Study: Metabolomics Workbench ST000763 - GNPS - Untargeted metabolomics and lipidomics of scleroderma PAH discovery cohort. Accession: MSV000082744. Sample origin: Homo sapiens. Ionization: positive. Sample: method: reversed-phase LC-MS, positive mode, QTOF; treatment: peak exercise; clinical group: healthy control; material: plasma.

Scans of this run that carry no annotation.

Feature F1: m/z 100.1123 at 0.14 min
+, 0-10% | 53.0391
+++, 40-100% | 55.0548 / 83.0831 / 100.1085

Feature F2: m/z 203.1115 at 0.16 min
+, 0-10% | 101.9571 / 102.9700 / 143.0336
++, 10-40% | 101.9481 / 101.9712 / 102.9532 / 142.9804 / 143.0177 / 162.0105 / 203.1098
+++, 40-100% | 82.9987 / 101.0087 / 128.9531 / 143.0538

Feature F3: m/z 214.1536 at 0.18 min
+, 0-10% | 84.0755 / 101.1071 / 112.0339 / 112.9212 / 130.0910 / 131.0731 / 154.9691 / 172.0983 / 172.1344 / 196.1355 / 197.0914
++, 10-40% | 85.0383 / 113.0305 / 113.9467 / 127.0807 / 155.0742 / 172.9792
+++, 40-100% | 197.1196

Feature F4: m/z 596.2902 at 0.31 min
+, 0-10% | 111.0394 / 199.0873 / 235.1059 / 261.1214 / 323.1552 / 327.1276 / 363.1450 / 371.1537 / 543.2174
++, 10-40% | 155.0631 / 345.1388 / 451.1971 / 579.2401
+++, 40-100% | 173.0727 / 217.0968 / 389.1614 / 433.1880 / 561.2278

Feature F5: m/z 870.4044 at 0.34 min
++, 10-40% | 173.0806 / 261.1329 / 434.2092 / 477.2345 / 605.2798 / 650.3082 / 693.3275 / 835.3616 / 852.9024 / 853.3818 / 861.9017 / 865.4075 / 866.4080
+++, 40-100% | 155.0699 / 217.1063 / 389.1794 / 433.2069 / 649.3055

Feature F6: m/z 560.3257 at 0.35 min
+, 0-10% | 133.0845 / 155.0694 / 199.0959 / 217.1034 / 261.1311 / 305.1568 / 327.2052 / 349.1794 / 415.2505 / 437.2316 / 437.2502 / 481.2639 / 543.3121 / 551.7841
++, 10-40% | 173.0809 / 525.2866 / 543.2938
+++, 40-100% | 560.3253

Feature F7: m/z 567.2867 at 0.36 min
+, 0-10% | 111.0430 / 345.1573 / 419.2137 / 424.1909 / 477.2303 / 484.8965 / 507.1674 / 526.2049 / 532.2472 / 539.2664
++, 10-40% | 155.0692 / 173.0779 / 217.1060 / 389.1805 / 433.2044 / 549.7687 / 558.7768
+++, 40-100% | 567.2838

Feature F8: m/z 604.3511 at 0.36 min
+, 0-10% | 112.8945 / 155.0695 / 173.0813 / 217.1100 / 218.9419 / 276.9016 / 292.8701 / 294.8638 / 300.9404 / 305.1596 / 349.1949 / 477.2178 / 522.9138 / 563.2452 / 595.8012
++, 10-40% | 261.1338 / 569.3257
+++, 40-100% | 604.3514

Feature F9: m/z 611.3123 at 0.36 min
+, 0-10% | 332.8961 / 446.8548 / 447.0798
++, 10-40% | 112.8956 / 136.9385 / 155.0683 / 173.0802 / 217.1075 / 234.9156 / 261.1341 / 276.8992 / 292.8782 / 433.2019 / 477.2262 / 529.1370 / 602.7977
+++, 40-100% | 511.1523 / 513.1600

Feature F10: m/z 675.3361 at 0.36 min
+, 0-10% | 549.7758 / 577.2427 / 615.1331 / 649.3365
++, 10-40% | 155.0706 / 173.0818 / 217.1056 / 294.8755 / 399.0401 / 424.1998 / 433.2074 / 477.2322 / 517.1648 / 577.2170 / 649.2917 / 666.8334
+++, 40-100% | 495.1827 / 511.1568

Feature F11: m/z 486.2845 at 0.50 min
+, 0-10% | 55.0570 / 83.0871 / 105.0714 / 121.0658 / 267.1225
++, 10-40% | 387.1791
+++, 40-100% | 100.1133 / 486.2846

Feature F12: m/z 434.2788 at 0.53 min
+, 0-10% | 107.0861 / 121.0933 / 136.0840 / 137.0867 / 282.1413 / 283.1441 / 416.2157
++, 10-40% | 119.0861 / 120.0898 / 135.0808
+++, 40-100% | 417.2185
